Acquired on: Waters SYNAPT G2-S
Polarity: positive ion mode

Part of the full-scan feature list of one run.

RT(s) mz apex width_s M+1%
11 711.013 1.9e3 14 -
14 715.006 2.0e3 12 44
30 713.009 2.7e3 16 50
30 175.613 1.5e3 9 -
31 274.158 3.0e3 16 -
32 715.006 2.1e3 17 52
32 268.159 1.6e3 11 -
33 714.010 1.6e3 4 -
34 331.188 1.4e3 7 17
34 448.015 2.5e3 16 -
34 711.013 2.0e3 15 -
35 244.624 2.7e3 15 -
35 291.114 2.1e3 16 -
36 660.011 1.4e3 13 -
36 605.015 1.7e3 16 40
36 552.016 1.4e3 12 -
37 359.190 4.8e3 16 -
37 171.100 3.6e3 16 -
38 712.011 2.0e3 14 -
39 607.012 1.8e3 16 -
39 658.014 1.4e3 16 -
40 554.013 1.5e3 5 -
42 447.217 1.5e3 16 -
47 501.015 2.2e3 1 -
58 274.159 2.3e3 17 52
58 503.011 1.8e3 21 -
63 495.024 1.4e3 21 -
70 712.012 1.6e3 9 -
70 607.016 1.5e3 2 -
70 713.010 3.0e3 29 -
72 712.012 1.6e3 10 -
74 711.012 2.1e3 21 -
75 605.016 2.0e3 26 -
82 125.098 1.4e3 15 -
83 171.100 4.6e3 31 12
83 150.102 1.5e3 3 -
84 607.013 2.1e3 4 -
84 711.013 1.9e3 14 -
84 712.013 1.6e3 6 -
84 660.012 1.4e3 19 16
84 479.204 2.8e3 5 37
84 714.008 1.8e3 4 -
85 359.190 7.1e3 16 20
85 409.249 2.9e3 5 -
85 410.233 2.8e3 4 22
85 377.144 2.7e3 5 29
85 532.262 1.7e3 5 47
85 366.173 1.4e3 8 24
86 147.000 9.4e3 10 -
86 333.122 3.5e3 7 16
86 200.113 2.2e3 13 -
86 315.204 1.8e3 7 21
86 195.098 1.5e3 8 -
88 447.217 4.0e3 8 35
88 491.240 2.9e3 8 -
88 446.233 2.5e3 9 20
88 421.203 1.8e3 11 -
88 291.115 5.0e3 10 -
88 189.043 2.9e3 8 15
88 315.113 1.9e3 8 23
89 205.147 1.7e3 8 -
89 244.624 3.5e3 11 38
89 175.612 2.0e3 8 -
91 274.159 4.1e3 13 32
92 268.159 1.7e3 14 36
92 331.188 1.6e3 12 22
99 711.010 1.6e3 3 -
101 712.010 1.5e3 10 -
102 495.024 1.4e3 13 -
103 715.012 1.4e3 3 -
104 714.007 1.4e3 10 -
104 360.193 1.5e3 7 -
122 713.014 2.0e3 5 -
129 658.015 1.6e3 13 -
132 660.011 1.4e3 16 -
133 714.009 1.8e3 15 -
136 712.012 1.7e3 21 -
136 447.218 1.6e3 39 40
138 713.011 3.4e3 117 -
140 711.014 2.0e3 18 -
140 552.017 1.6e3 26 -
141 503.014 1.9e3 4 -
141 244.624 1.6e3 20 -
141 448.016 2.6e3 77 -
141 609.009 1.4e3 18 -
148 495.024 1.4e3 24 -
153 274.159 1.9e3 14 -
159 442.025 1.5e3 8 -
180 503.012 1.9e3 68 -
184 715.008 2.2e3 7 -
189 711.018 1.4e3 5 -
194 660.011 1.7e3 11 -
198 712.012 1.7e3 44 -
203 605.016 1.9e3 48 43
215 503.012 1.7e3 22 -
218 291.116 1.9e3 3 -
230 450.014 1.4e3 6 -
232 712.017 1.4e3 5 -
232 714.009 1.6e3 17 -
265 712.012 1.4e3 9 -
271 715.013 1.9e3 4 -
274 479.206 1.6e3 28 17
276 446.236 1.5e3 2 -
282 268.159 1.5e3 2 -
284 200.113 1.5e3 15 -
287 660.012 1.4e3 5 -
297 495.024 1.5e3 34 -
297 442.025 1.5e3 9 -
304 552.017 1.4e3 18 -
311 503.014 1.7e3 8 -
323 714.010 2.0e3 8 -
324 333.122 1.8e3 34 -
324 554.014 1.5e3 10 -
330 552.017 1.5e3 8 -
337 660.012 1.4e3 14 -
339 448.220 1.5e3 12 -
341 147.000 8.0e3 279 10
343 607.013 2.2e3 14 -
344 714.010 1.6e3 18 -
345 448.017 2.6e3 80 -
345 715.013 1.5e3 4 -
351 503.013 2.0e3 43 -
354 712.013 1.7e3 9 -
354 200.114 1.6e3 22 16
354 554.015 1.5e3 3 -
355 715.008 1.9e3 13 -
355 605.017 1.9e3 99 40
374 200.114 1.5e3 25 -
376 448.220 1.8e3 24 -
382 189.044 2.7e3 187 -
385 711.015 1.7e3 43 -
385 714.011 1.4e3 9 -
385 607.014 1.8e3 54 36
394 658.017 1.4e3 7 -
398 175.613 1.6e3 25 -
418 711.019 1.6e3 6 -
419 189.044 2.8e3 141 -
422 605.017 1.8e3 55 44
422 69.029 1.4e3 7 -
428 660.013 1.4e3 22 20
429 714.008 1.6e3 2 -
431 268.160 1.4e3 8 -
436 171.101 1.5e3 8 -
437 715.009 1.9e3 52 -
438 175.613 2.2e3 5 -
454 333.124 1.5e3 6 -
460 711.015 1.8e3 52 -
462 448.017 2.5e3 108 -
462 495.026 1.5e3 18 -
468 308.685 1.5e3 9 -
469 421.205 3.6e3 132 -
469 359.136 1.9e3 73 -
470 605.017 1.7e3 20 -
474 333.123 1.7e3 16 -
474 713.012 2.5e3 43 -
476 503.249 1.6e3 20 -
477 361.152 2.4e3 8 -
490 171.101 1.4e3 50 -
491 712.013 1.4e3 20 -
497 175.613 2.2e3 7 33
500 715.009 1.7e3 23 -
509 359.138 1.5e3 4 -
511 361.152 2.2e3 72 -
511 365.183 2.4e3 82 26
511 175.613 2.3e3 26 -
512 359.192 1.7e3 2 -
514 447.239 1.6e3 13 -
514 268.160 1.4e3 11 -
518 503.253 1.4e3 9 -
524 503.016 1.4e3 2 -
525 713.014 2.2e3 3 -
528 365.183 1.9e3 90 -
528 713.013 2.2e3 12 -
529 308.686 1.4e3 11 -
530 605.017 2.0e3 49 -
531 268.160 1.9e3 13 18
539 447.239 1.7e3 6 -
539 489.226 1.5e3 7 -
542 713.016 1.9e3 4 -
542 245.127 1.5e3 6 -
550 258.097 1.4e3 34 -
550 448.017 2.3e3 78 -
559 503.249 2.2e3 38 -
568 558.279 1.5e3 27 -
576 503.240 1.5e3 8 -
581 308.686 1.8e3 3 -
582 308.684 1.6e3 2 31
583 529.265 1.4e3 15 -
590 503.248 2.5e3 45 -
593 447.240 1.9e3 20 -
594 711.016 1.4e3 36 -
595 331.691 1.4e3 24 -
602 442.027 1.5e3 42 -
608 447.240 2.2e3 3 -
611 464.214 1.4e3 4 37
611 634.270 1.9e3 21 43
611 444.219 1.8e3 18 -
611 503.254 1.6e3 1 32
613 713.012 2.2e3 31 -
613 715.009 1.7e3 17 -
613 449.228 1.4e3 9 -
618 503.240 1.5e3 10 -
624 325.134 2.3e3 84 -
624 503.013 1.8e3 48 -
626 714.010 1.5e3 7 -
631 493.246 1.5e3 4 -
632 503.016 1.6e3 3 -
635 308.685 1.8e3 3 54
635 711.015 1.7e3 31 -
635 245.126 1.7e3 5 -
635 447.241 2.2e3 12 -
637 552.018 1.4e3 6 37
637 715.010 1.8e3 23 -
638 171.101 1.4e3 8 -
644 449.228 1.4e3 8 -
646 714.010 1.4e3 13 -
647 571.272 1.5e3 19 -
650 432.220 1.7e3 20 -
661 449.220 2.1e3 28 -
661 245.126 1.6e3 8 -
664 715.010 1.5e3 13 -
665 529.265 1.4e3 4 -
671 268.160 2.0e3 8 -
671 245.048 1.8e3 38 20
671 359.192 1.4e3 12 -
674 432.220 1.4e3 16 -
675 489.226 2.4e3 48 -
675 221.014 2.4e3 107 17
675 331.691 1.6e3 27 -
677 228.167 1.9e3 1 -
678 449.222 2.4e3 9 -
678 268.160 2.0e3 12 28
678 324.182 1.4e3 4 -
710 478.230 1.8e3 75 -
712 449.220 2.4e3 22 -
714 489.227 3.1e3 74 41
714 576.288 2.3e3 79 -
714 365.183 1.6e3 17 -
714 477.227 5.6e3 86 -
714 388.150 4.1e3 104 -
714 359.192 1.5e3 63 -
725 238.626 2.3e3 77 -
726 447.241 2.9e3 49 -
727 492.245 9.3e3 104 -
730 464.215 2.0e3 53 -
731 432.221 1.5e3 19 -
736 503.244 3.6e3 104 -
737 493.244 2.7e3 77 -
743 463.213 5.7e3 104 -
744 449.222 3.0e3 63 23
744 444.220 2.6e3 104 -
746 433.204 1.8e3 69 -
754 515.254 1.6e3 12 -
754 530.252 1.4e3 13 -
755 491.242 3.0e4 111 -
755 245.127 2.2e3 40 30
755 446.235 2.2e4 110 -
755 432.173 2.9e3 93 -
755 268.160 2.1e3 57 -
755 461.197 1.4e3 44 43
756 447.220 3.5e4 104 27
756 308.211 3.1e3 70 -
756 387.166 2.5e3 102 -
757 301.654 2.1e3 6 -
768 279.151 1.9e3 27 18
781 241.155 1.4e3 25 -
781 605.018 1.4e3 18 -
782 239.674 3.0e3 44 -
787 449.169 1.8e3 14 -
788 449.222 2.5e3 16 -
792 634.272 5.7e3 77 45
792 245.128 1.7e3 9 -
793 175.613 7.6e3 70 23
793 228.167 2.4e3 44 -
795 581.295 2.3e3 20 -
795 342.697 2.0e3 57 -
795 325.189 1.7e4 74 -
795 571.274 4.4e3 77 43
795 274.661 2.5e3 104 -
795 421.205 2.5e3 106 -
795 353.218 1.8e3 28 24
795 205.649 1.7e3 8 -
795 512.242 1.6e3 48 -
795 191.625 1.5e3 37 -
795 221.159 1.4e3 6 -
795 514.257 7.4e3 57 32
795 331.190 6.6e3 71 42
795 513.272 4.2e3 90 -
795 447.242 2.5e3 52 34
795 499.258 2.5e3 62 -
795 365.228 1.8e3 62 30
795 309.187 1.6e3 8 38
796 266.119 1.8e3 30 -
796 679.278 1.6e3 8 30
796 599.303 1.4e3 22 -
801 477.261 3.0e3 101 -
801 635.318 2.6e3 45 -
801 679.326 1.4e3 17 59
803 448.255 6.8e3 112 -
803 576.329 1.6e3 32 -
805 444.251 2.0e3 40 -
805 492.279 6.3e3 68 33
805 559.321 3.2e3 33 -
805 342.721 2.7e3 43 -
805 365.209 1.6e3 114 -
806 634.316 5.1e3 56 -
806 433.236 1.6e3 20 -
808 489.262 1.9e3 68 -
809 388.178 2.9e3 115 -
809 445.235 1.8e3 30 -
811 438.295 1.5e3 20 -
819 147.011 2.7e3 122 -
819 410.264 4.5e3 65 30
819 448.050 1.7e3 119 -
820 333.147 1.4e3 40 37
820 291.137 4.9e3 117 -
820 432.204 1.9e3 40 29
821 446.267 1.8e4 117 -
821 558.319 6.6e3 73 -
821 513.309 4.1e3 94 -
821 515.296 3.4e3 108 -
821 499.293 3.0e3 44 -
821 365.254 2.4e3 76 -
821 310.208 1.6e3 73 -
821 438.295 1.5e3 13 -
821 500.277 1.5e3 7 26
824 449.252 2.0e3 14 -
829 499.055 3.6e3 120 -
829 325.157 1.4e3 68 -
830 444.055 2.3e3 57 -
831 445.236 1.5e3 18 -
833 361.178 1.4e3 51 -
834 228.102 1.7e4 17 15
834 279.171 1.8e3 13 -
834 449.254 1.7e3 75 -
834 701.358 1.4e3 32 52
843 497.058 2.5e3 125 -
854 447.272 2.7e3 95 33
854 191.638 1.7e3 49 -
857 449.260 1.4e3 3 -
858 501.053 2.6e3 117 -
858 444.056 2.5e3 64 -
858 221.175 1.5e3 25 -
860 514.293 8.8e3 117 -
864 343.223 1.7e3 60 -
866 503.285 2.0e3 6 -
868 446.053 2.6e3 59 -
870 580.350 1.9e3 98 -
871 268.179 2.8e3 77 -
871 625.361 1.4e3 69 -
875 552.264 4.4e3 12 40
877 535.236 2.7e3 11 24
878 512.277 2.0e3 88 -
878 521.270 1.6e3 79 48
880 559.305 1.8e3 59 -
880 445.236 1.4e3 23 -
885 493.285 1.7e3 11 -
885 223.064 1.7e3 55 -
885 207.032 1.6e3 36 -
885 402.733 1.6e3 62 -
886 444.252 1.6e3 46 -
895 325.212 3.0e4 119 18
895 311.190 2.1e3 8 -
895 599.345 2.1e3 82 -
895 364.733 1.5e3 42 -
897 342.721 3.2e3 73 -
897 266.138 2.6e3 76 -
904 191.639 1.8e3 39 -
906 581.336 3.8e3 96 -
906 343.224 2.1e3 46 30
907 309.209 2.6e3 18 -
907 324.205 2.4e3 59 -
908 546.318 1.4e3 13 -
910 210.154 1.9e3 68 -
910 365.226 1.7e3 24 -
910 337.212 1.5e3 15 25
910 365.252 1.5e3 11 34
910 449.257 1.4e3 24 -
920 634.316 1.5e3 1 -
928 493.282 1.4e3 12 -
930 271.211 1.4e3 7 -
933 310.208 1.8e3 26 -
934 268.179 2.6e3 29 -
936 571.314 1.8e3 34 -
937 308.233 3.1e3 122 -
937 309.210 2.4e3 30 -
937 449.254 1.6e3 33 30
937 337.213 1.4e3 15 -
940 621.272 1.6e3 8 32
940 679.330 1.4e3 9 -
940 634.318 1.4e3 30 -
941 638.300 1.3e4 9 30
944 239.143 1.5e3 13 -
948 364.734 1.9e3 28 -
948 447.272 3.0e3 35 -
948 279.172 2.0e3 15 -
949 503.280 2.1e3 35 -
949 365.227 1.6e3 37 -
950 274.179 8.9e3 35 -
950 308.708 6.1e3 39 17
